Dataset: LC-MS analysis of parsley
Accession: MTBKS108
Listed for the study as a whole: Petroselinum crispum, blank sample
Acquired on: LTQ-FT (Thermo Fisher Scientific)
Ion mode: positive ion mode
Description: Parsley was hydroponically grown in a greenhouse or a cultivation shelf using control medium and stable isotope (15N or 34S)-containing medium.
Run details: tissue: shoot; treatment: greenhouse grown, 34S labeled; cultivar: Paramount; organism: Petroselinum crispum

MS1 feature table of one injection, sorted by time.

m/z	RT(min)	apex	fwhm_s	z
534.3228	45.65	2.7e4	14	-
271.0814	45.68	7.6e4	11	1
471.1408	45.68	7.4e4	18	-
573.1672	45.68	6.5e4	12	1
1381.2143	45.68	4.4e4	14	-
395.0976	45.68	4.1e4	16	-
509.1063	45.68	3.6e4	18	-
629.3576	45.68	3.5e4	14	-
356.4562	45.68	3.2e4	16	-
334.8563	45.68	3.1e4	20	-
341.1385	45.68	3.0e4	11	-
519.1354	45.68	2.3e4	12	-
1353.3991	45.68	2.3e4	11	1
488.1666	45.71	8.1e4	20	1
631.2095	45.71	8.0e4	11	1
562.3806	45.71	7.0e4	14	1
617.3211	45.71	5.6e4	13	1
555.2788	45.71	4.2e4	14	-
532.3336	45.71	3.4e4	16	-
471.1298	45.71	3.1e4	18	1
595.1877	45.71	2.7e4	11	-
906.3640	45.71	2.7e4	13	-
504.2916	45.71	2.6e4	20	-
363.0913	45.71	2.5e4	22	-
817.2670	45.71	2.5e4	7	-
523.3483	45.71	2.5e4	13	-
553.2867	45.71	2.3e4	15	-
665.2834	45.74	1.1e5	13	1
581.6028	45.74	8.1e4	9	-
526.2132	45.74	7.2e4	13	-
650.0264	45.74	7.0e4	27	-
433.1134	45.74	6.0e4	7	-
480.4599	45.74	5.2e4	9	-
488.1549	45.74	3.2e4	14	-
381.0565	45.74	2.9e4	14	-
409.2813	45.74	2.7e4	32	-
334.8680	45.74	2.6e4	13	-
356.4707	45.74	2.6e4	15	-
502.2919	45.74	2.5e4	31	-
493.1323	45.74	2.4e4	16	-
516.2085	45.77	1.2e5	20	1
696.4395	45.77	6.7e4	11	1
1381.2551	45.77	4.3e4	19	-
566.1289	45.77	3.8e4	11	-
613.9235	45.77	3.1e4	14	-
334.8664	45.77	2.6e4	17	-
680.3893	45.77	2.4e4	13	-
736.6816	45.80	4.4e4	7	-
113.0333	45.80	3.0e4	6	-
356.4639	45.80	2.6e4	19	-
526.2374	45.83	4.5e4	12	-
581.6267	45.83	4.1e4	10	-
480.4751	45.83	3.3e4	17	-
552.5425	45.83	2.8e4	23	-
552.5345	45.83	2.7e4	20	-
697.1987	45.83	2.3e4	17	-
581.6104	45.87	4.4e4	40	-
522.2921	45.87	3.6e4	12	1
480.4677	45.87	2.9e4	14	-
271.0601	45.87	2.9e4	11	-
589.1931	45.90	9.8e4	23	1
566.1733	45.90	6.6e4	25	1
581.6195	45.90	4.8e4	10	-
113.0333	45.90	4.0e4	17	-
613.9315	45.90	3.6e4	16	-
526.2306	45.93	4.3e4	20	-
650.0477	45.93	4.0e4	31	-
561.1762	45.93	3.2e4	16	-
736.7121	45.93	3.1e4	25	-
569.1883	45.93	2.7e4	16	-
526.2166	45.96	5.8e4	20	-
552.5263	45.96	4.0e4	16	-
450.1979	46.00	1.1e5	17	1
671.2567	46.00	6.2e4	23	1
415.1607	46.00	6.1e4	20	1
1105.0219	46.00	2.7e4	10	-
442.0247	46.00	2.6e4	43	-
1129.1896	46.03	4.5e4	29	1
613.9042	46.06	4.1e4	12	-
736.6791	46.06	3.0e4	12	-
699.3823	46.06	2.8e4	24	-
997.3236	46.06	2.5e4	24	1
581.6222	46.09	4.4e4	15	-
183.0864	46.09	2.3e4	179	-
482.2606	46.13	3.6e4	14	1
484.2762	46.16	3.3e4	16	1
484.2397	46.19	4.9e4	10	1
475.2182	46.19	4.0e4	19	-
371.2069	46.23	4.9e4	15	1
613.8951	46.23	3.4e4	13	-
681.1678	46.23	3.1e4	17	1
474.2916	46.26	3.7e4	15	1
725.1579	46.26	3.3e4	13	1
1381.2476	46.26	2.4e4	11	-
360.1655	46.26	2.3e4	13	-
611.2344	46.29	6.8e4	14	1
873.2113	46.29	6.1e4	13	1
609.2190	46.29	4.0e4	15	1
903.2227	46.29	2.7e4	13	1
783.2001	46.32	7.4e4	20	1
628.2615	46.32	3.8e4	12	1
462.2333	46.32	3.1e4	7	-
506.2239	46.32	2.9e4	14	-
581.5800	46.34	4.2e4	14	-
661.3475	46.34	3.1e4	12	-
565.1200	46.34	2.4e4	20	-
803.2413	46.38	3.4e4	12	1
480.4405	46.38	2.8e4	20	-
771.4030	46.38	2.4e4	30	1
857.2735	46.38	2.4e4	14	1
411.1290	46.40	6.3e4	16	1
477.2837	46.40	4.9e4	7	-
874.2999	46.40	4.5e4	14	1
606.4067	46.40	4.2e4	13	1
503.1920	46.40	3.6e4	14	1
649.9937	46.40	3.2e4	20	-
436.2184	46.40	3.0e4	20	1
690.6158	46.40	2.5e4	12	-
736.6552	46.40	2.5e4	12	-
677.1938	46.40	2.3e4	14	-
578.3601	46.43	5.3e4	15	1
467.2857	46.43	5.2e4	16	1
462.2340	46.43	4.9e4	7	1
581.5642	46.43	4.8e4	7	-
526.1788	46.43	4.3e4	7	-
599.3053	46.43	4.1e4	17	1
480.4246	46.43	2.9e4	9	-
552.4854	46.43	2.8e4	15	-
883.2533	46.43	2.5e4	13	1
459.2627	46.46	6.4e4	13	1
526.1962	46.46	5.1e4	28	-
481.2447	46.46	2.9e4	17	-
1104.9862	46.46	2.7e4	13	-
497.2187	46.50	9.3e4	15	1
1023.3014	46.50	5.4e4	12	1
581.5981	46.50	5.1e4	10	-
463.1243	46.50	4.3e4	13	1
650.0178	46.50	4.3e4	13	-
613.9114	46.50	4.1e4	10	-
531.3020	46.50	3.1e4	15	1
736.6872	46.50	3.0e4	10	-
503.3224	46.50	2.9e4	15	-
442.0185	46.50	2.3e4	26	-
695.2943	46.53	5.4e4	21	1
596.1536	46.56	5.2e4	16	1
581.6165	46.60	3.2e4	10	-
526.2224	46.60	3.0e4	10	-
613.9262	46.60	2.5e4	12	-
562.2139	46.63	9.0e4	16	1
699.3812	46.63	3.2e4	20	1
1065.3112	46.63	3.2e4	22	1
650.0389	46.63	2.6e4	10	-
612.2508	46.67	4.3e4	14	1
545.1876	46.67	2.7e4	16	-
933.2322	46.70	2.7e4	12	1
307.1025	46.73	7.5e4	18	1
589.1924	46.73	6.0e4	16	1
430.1348	46.73	3.8e4	20	1
581.5783	46.73	3.3e4	10	-
624.2298	46.73	2.7e4	14	1
613.8893	46.73	2.5e4	20	-
770.4576	46.76	5.5e4	12	1
903.2216	46.76	3.4e4	18	1
398.2176	46.80	7.2e4	16	1
845.4401	46.80	4.8e4	18	1
862.4660	46.80	3.3e4	14	1
813.2100	46.83	9.0e4	12	1
1261.3126	46.83	5.7e4	12	1
388.1606	46.83	2.5e4	18	-
508.2396	46.86	4.5e4	14	1
581.5517	46.86	3.0e4	10	-
467.2857	46.86	2.7e4	14	1
526.1666	46.86	2.7e4	14	-
649.9937	46.90	3.6e4	16	-
613.8822	46.90	3.2e4	27	-
1291.3249	46.90	2.9e4	12	1
480.4359	46.90	2.7e4	23	-
526.1899	46.94	3.5e4	29	-
552.4989	46.94	2.4e4	17	-
595.1332	46.97	6.4e4	17	-
1189.1986	46.97	2.7e4	17	1
581.5664	47.00	3.7e4	10	-
538.3595	47.00	3.4e4	11	1
526.1788	47.00	3.3e4	11	-
480.4265	47.00	2.6e4	18	-
596.1855	47.00	2.6e4	17	1
552.4898	47.00	2.4e4	11	-
581.6034	47.08	5.0e4	6	-
526.2141	47.08	4.6e4	11	-
622.3840	47.08	4.4e4	13	1
650.0244	47.08	4.3e4	7	-
613.9098	47.08	4.0e4	17	-
480.4568	47.08	3.4e4	10	-
605.3756	47.12	9.7e4	13	1
643.3314	47.12	2.6e4	15	-
480.4421	47.15	3.5e4	17	-
594.2770	47.15	3.2e4	15	1
523.3486	47.18	3.6e4	22	1
526.1924	47.18	3.6e4	23	-
552.5071	47.18	3.2e4	17	-
